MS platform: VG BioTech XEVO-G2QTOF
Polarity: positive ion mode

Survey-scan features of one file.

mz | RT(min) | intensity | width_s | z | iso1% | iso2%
171.990 | 0.09 | 2.6e2 | 5 | - | - | -
184.984 | 0.09 | 2.4e2 | 3 | - | - | -
149.929 | 0.10 | 1.2e2 | 1 | - | - | -
96.958 | 0.11 | 1.6e2 | 6 | - | - | -
169.977 | 0.12 | 2.0e2 | 2 | - | - | -
258.887 | 0.12 | 1.3e2 | 2 | - | - | -
159.975 | 0.12 | 1.2e2 | 5 | - | - | -
142.961 | 0.13 | 2.1e2 | 4 | - | - | -
161.970 | 0.14 | 1.2e2 | 3 | - | - | -
154.968 | 0.14 | 1.1e2 | 2 | - | - | -
139.964 | 0.15 | 2.7e2 | 4 | - | - | -
169.973 | 0.15 | 1.2e2 | 2 | - | - | -
199.986 | 0.15 | 1.1e2 | 4 | - | - | -
156.964 | 0.15 | 1.6e2 | 5 | - | - | -
156.967 | 0.16 | 1.9e2 | 5 | - | - | -
148.978 | 0.16 | 1.2e2 | 2 | - | - | -
184.984 | 0.20 | 3.0e2 | 6 | - | - | -
145.955 | 0.20 | 1.2e2 | 5 | - | - | -
96.962 | 0.21 | 1.2e2 | 4 | - | - | -
147.930 | 0.22 | 1.3e2 | 3 | - | - | -
154.989 | 0.23 | 1.6e2 | 4 | - | - | -
142.956 | 0.23 | 1.4e2 | 3 | - | - | -
169.977 | 0.23 | 2.1e2 | 3 | - | - | -
96.960 | 0.23 | 1.5e2 | 2 | - | - | -
159.966 | 0.24 | 3.6e2 | 3 | - | - | -
147.930 | 0.25 | 1.4e2 | 2 | - | - | -
153.126 | 0.26 | 1.4e2 | 1 | - | - | -
145.954 | 0.28 | 2.1e2 | 4 | - | - | -
118.941 | 0.29 | 3.5e2 | 10 | - | - | -
161.969 | 0.29 | 1.1e2 | 6 | - | - | -
184.987 | 0.29 | 2.9e2 | 2 | - | - | -
171.993 | 0.29 | 2.5e2 | 5 | - | - | -
258.884 | 0.29 | 1.1e2 | 3 | - | - | -
142.961 | 0.30 | 2.9e2 | 7 | - | - | -
97.968 | 0.31 | 1.9e2 | 4 | - | - | -
145.926 | 0.31 | 1.7e2 | 6 | - | - | -
117.937 | 0.31 | 2.0e2 | 2 | - | - | -
126.955 | 0.31 | 1.2e2 | 4 | - | - | -
143.957 | 0.32 | 2.9e2 | 4 | - | - | -
169.975 | 0.37 | 1.6e2 | 5 | - | - | -
158.001 | 0.37 | 1.2e2 | 6 | - | - | -
147.933 | 0.37 | 1.1e2 | 3 | - | - | -
117.933 | 0.37 | 2.1e2 | 8 | - | - | -
184.988 | 0.37 | 2.0e2 | 3 | - | - | -
139.962 | 0.37 | 1.9e2 | 7 | - | - | -
172.978 | 0.37 | 1.2e2 | 2 | - | - | -
96.960 | 0.39 | 1.2e2 | 2 | - | - | -
163.939 | 0.39 | 3.0e2 | 7 | - | - | -
156.969 | 0.40 | 1.7e2 | 3 | - | - | -
118.941 | 0.40 | 2.5e2 | 3 | - | - | -
169.976 | 0.40 | 1.3e2 | 2 | - | - | -
149.933 | 0.40 | 1.1e2 | 7 | - | - | -
147.931 | 0.41 | 1.1e2 | 7 | - | - | -
145.932 | 0.41 | 2.2e2 | 2 | - | - | -
187.955 | 0.41 | 1.7e2 | 1 | - | - | -
159.966 | 0.42 | 3.4e2 | 15 | - | - | -
171.995 | 0.42 | 2.0e2 | 2 | - | - | -
154.994 | 0.43 | 1.2e2 | 4 | - | - | -
142.960 | 0.44 | 1.7e2 | 6 | - | - | -
112.956 | 0.44 | 1.4e2 | 4 | - | - | -
159.960 | 0.44 | 1.3e2 | 4 | - | - | -
107.950 | 0.45 | 2.0e2 | 5 | - | - | -
97.967 | 0.45 | 1.6e2 | 2 | - | - | -
186.977 | 0.45 | 1.3e2 | 4 | - | - | -
117.937 | 0.45 | 1.2e2 | 7 | - | - | -
145.929 | 0.46 | 2.3e2 | 11 | - | - | -
161.969 | 0.47 | 1.5e2 | 4 | - | - | -
96.962 | 0.47 | 1.3e2 | 4 | - | - | -
149.933 | 0.52 | 1.2e2 | 2 | - | - | -
154.989 | 0.53 | 1.6e2 | 1 | - | - | -
184.985 | 0.53 | 3.2e2 | 5 | - | - | -
107.949 | 0.53 | 1.6e2 | 2 | - | - | -
187.959 | 0.54 | 1.2e2 | 3 | - | - | -
128.968 | 0.54 | 1.1e2 | 3 | - | - | -
97.969 | 0.54 | 1.6e2 | 8 | - | - | -
154.965 | 0.55 | 1.4e2 | 2 | - | - | -
161.969 | 0.55 | 1.2e2 | 6 | - | - | -
143.959 | 0.56 | 2.7e2 | 2 | - | - | -
139.965 | 0.56 | 1.8e2 | 3 | - | - | -
118.943 | 0.57 | 2.7e2 | 3 | - | - | -
145.953 | 0.57 | 1.8e2 | 7 | - | - | -
223.063 | 0.57 | 1.5e2 | 2 | - | - | -
107.949 | 0.57 | 1.4e2 | 2 | - | - | -
143.961 | 0.58 | 2.7e2 | 2 | - | - | -
169.972 | 0.58 | 1.2e2 | 2 | - | - | -
182.962 | 0.58 | 1.5e2 | 13 | - | - | -
128.968 | 0.58 | 1.2e2 | 6 | - | - | -
117.935 | 0.59 | 2.6e2 | 4 | - | - | -
171.991 | 0.59 | 2.0e2 | 8 | - | - | -
139.962 | 0.60 | 2.3e2 | 5 | - | - | -
131.968 | 0.60 | 1.2e2 | 2 | - | - | -
163.940 | 0.61 | 3.1e2 | 8 | - | - | -
118.940 | 0.62 | 1.6e2 | 4 | - | - | -
143.955 | 0.62 | 1.4e2 | 5 | - | - | -
149.929 | 0.62 | 1.1e2 | 4 | - | - | -
159.960 | 0.62 | 1.1e2 | 2 | - | - | -
154.989 | 0.63 | 1.3e2 | 4 | - | - | -
97.968 | 0.66 | 1.7e2 | 6 | - | - | -
161.967 | 0.66 | 1.6e2 | 2 | - | - | -
107.949 | 0.66 | 1.7e2 | 4 | - | - | -
158.003 | 0.66 | 1.4e2 | 3 | - | - | -
184.957 | 0.66 | 1.2e2 | 3 | - | - | -
96.961 | 0.67 | 1.5e2 | 11 | - | - | -
96.957 | 0.67 | 1.2e2 | 4 | - | - | -
169.977 | 0.67 | 1.7e2 | 2 | - | - | -
142.964 | 0.67 | 1.5e2 | 3 | - | - | -
184.985 | 0.68 | 2.7e2 | 2 | - | - | -
156.966 | 0.68 | 2.1e2 | 3 | - | - | -
143.958 | 0.68 | 1.8e2 | 5 | - | - | -
145.926 | 0.68 | 1.5e2 | 2 | - | - | -
118.943 | 0.69 | 2.6e2 | 5 | - | - | -
142.959 | 0.69 | 1.7e2 | 2 | - | - | -
231.917 | 0.71 | 1.6e2 | 4 | - | - | -
244.945 | 0.72 | 2.4e2 | 2 | - | - | -
158.010 | 0.74 | 2.4e2 | 4 | - | - | -
94.545 | 0.74 | 2.3e2 | 5 | - | - | -
106.004 | 0.75 | 3.6e2 | 4 | - | - | -
120.065 | 0.88 | 2.8e2 | 4 | - | - | -
304.150 | 0.88 | 2.5e2 | 4 | - | - | -
129.052 | 0.93 | 3.6e2 | 6 | - | - | -
306.004 | 0.93 | 3.2e2 | 3 | - | - | -
99.042 | 0.93 | 1.9e2 | 5 | - | - | -
361.932 | 0.93 | 1.2e2 | 8 | - | - | -
131.035 | 0.93 | 1.2e2 | 13 | - | - | -
158.116 | 0.95 | 2.8e2 | 4 | - | - | -
410.012 | 0.95 | 2.6e2 | 6 | - | - | -
109.029 | 0.95 | 2.5e2 | 4 | - | - | -
69.033 | 0.95 | 2.0e2 | 6 | - | - | -
106.049 | 0.95 | 1.9e2 | 9 | - | - | -
497.077 | 0.95 | 1.4e2 | 4 | - | - | -
226.076 | 0.97 | 3.4e2 | 5 | - | - | -
543.127 | 0.97 | 2.8e2 | 8 | - | - | -
174.072 | 0.97 | 2.6e2 | 6 | - | - | -
115.039 | 0.97 | 2.6e2 | 11 | - | - | -
70.066 | 0.97 | 2.2e2 | 9 | - | - | -
186.998 | 0.97 | 2.1e2 | 9 | - | - | -
130.086 | 0.97 | 2.0e2 | 9 | - | - | -
143.034 | 0.97 | 1.8e2 | 8 | - | - | -
113.024 | 0.97 | 1.8e2 | 5 | - | - | -
162.077 | 0.97 | 1.4e2 | 3 | - | - | -
134.024 | 0.97 | 1.4e2 | 6 | - | - | -
123.053 | 0.97 | 1.4e2 | 7 | - | - | -
160.107 | 0.99 | 2.0e2 | 6 | - | - | -
363.976 | 0.99 | 1.5e2 | 5 | - | - | -
405.009 | 1.00 | 1.6e2 | 6 | - | - | -
223.065 | 1.00 | 1.4e2 | 5 | - | - | -
219.968 | 1.02 | 1.6e2 | 4 | - | - | -
175.021 | 1.03 | 1.5e2 | 7 | - | - | -
323.975 | 1.03 | 1.4e2 | 8 | - | - | -
291.018 | 1.06 | 2.5e2 | 6 | - | - | -
89.021 | 1.06 | 2.5e2 | 8 | - | - | -
172.060 | 1.06 | 1.8e2 | 6 | - | - | -
143.129 | 1.07 | 3.0e2 | 9 | - | - | -
262.083 | 1.07 | 1.5e2 | 4 | - | - | -
203.953 | 1.07 | 1.3e2 | 11 | - | - | -
216.972 | 1.07 | 1.2e2 | 5 | - | - | -
382.073 | 1.07 | 2.7e2 | 4 | - | - | -
177.956 | 1.08 | 1.8e2 | 7 | - | - | -
228.126 | 1.09 | 2.6e2 | 8 | - | - | -
175.025 | 1.09 | 1.6e2 | 10 | - | - | -
159.945 | 1.09 | 1.3e2 | 13 | - | - | -
324.967 | 1.10 | 2.7e2 | 2 | - | - | -
291.023 | 1.10 | 2.3e2 | 7 | - | - | -
259.962 | 1.10 | 1.4e2 | 4 | - | - | -
143.123 | 1.10 | 3.4e2 | 2 | - | - | -
264.105 | 1.10 | 1.6e2 | 3 | - | - | -
334.968 | 1.10 | 1.6e2 | 3 | - | - | -
153.127 | 1.10 | 1.1e2 | 8 | - | - | -
310.103 | 1.11 | 1.3e2 | 3 | - | - | -
229.974 | 1.11 | 3.4e2 | 4 | - | - | -
162.021 | 1.11 | 2.8e2 | 4 | - | - | -
323.968 | 1.11 | 1.7e2 | 2 | - | - | -
278.945 | 1.11 | 1.5e2 | 3 | - | - | -
231.967 | 1.12 | 2.6e2 | 4 | - | - | -
251.065 | 1.12 | 2.0e2 | 3 | - | - | -
162.025 | 1.12 | 1.7e2 | 2 | - | - | -
89.025 | 1.13 | 1.6e2 | 4 | - | - | -
172.979 | 1.13 | 1.6e2 | 3 | - | - | -
128.947 | 1.13 | 1.4e2 | 7 | - | - | -
405.010 | 1.13 | 1.3e2 | 3 | - | - | -
363.975 | 1.13 | 3.2e2 | 3 | - | - | -
131.033 | 1.13 | 2.6e2 | 3 | - | - | -
310.087 | 1.14 | 3.7e2 | 8 | - | - | -
264.116 | 1.14 | 1.5e2 | 4 | - | - | -
319.942 | 1.14 | 1.2e2 | 5 | - | - | -
364.969 | 1.15 | 1.8e2 | 3 | - | - | -
136.064 | 1.15 | 1.2e2 | 4 | - | - | -
180.049 | 1.15 | 1.2e2 | 4 | - | - | -
175.021 | 1.15 | 3.7e2 | 6 | - | - | -
113.023 | 1.15 | 2.5e2 | 3 | - | - | -
307.082 | 1.15 | 2.4e2 | 5 | - | - | -
229.952 | 1.16 | 3.3e2 | 4 | - | - | -
270.977 | 1.16 | 2.1e2 | 3 | - | - | -
214.996 | 1.16 | 1.4e2 | 6 | - | - | -
128.108 | 1.16 | 1.3e2 | 3 | - | - | -
230.950 | 1.16 | 1.2e2 | 3 | - | - | -
72.081 | 1.17 | 3.3e2 | 5 | - | - | -
229.948 | 1.17 | 2.2e2 | 8 | - | - | -
175.029 | 1.17 | 1.7e2 | 4 | - | - | -
246.097 | 1.17 | 2.8e2 | 6 | - | - | -
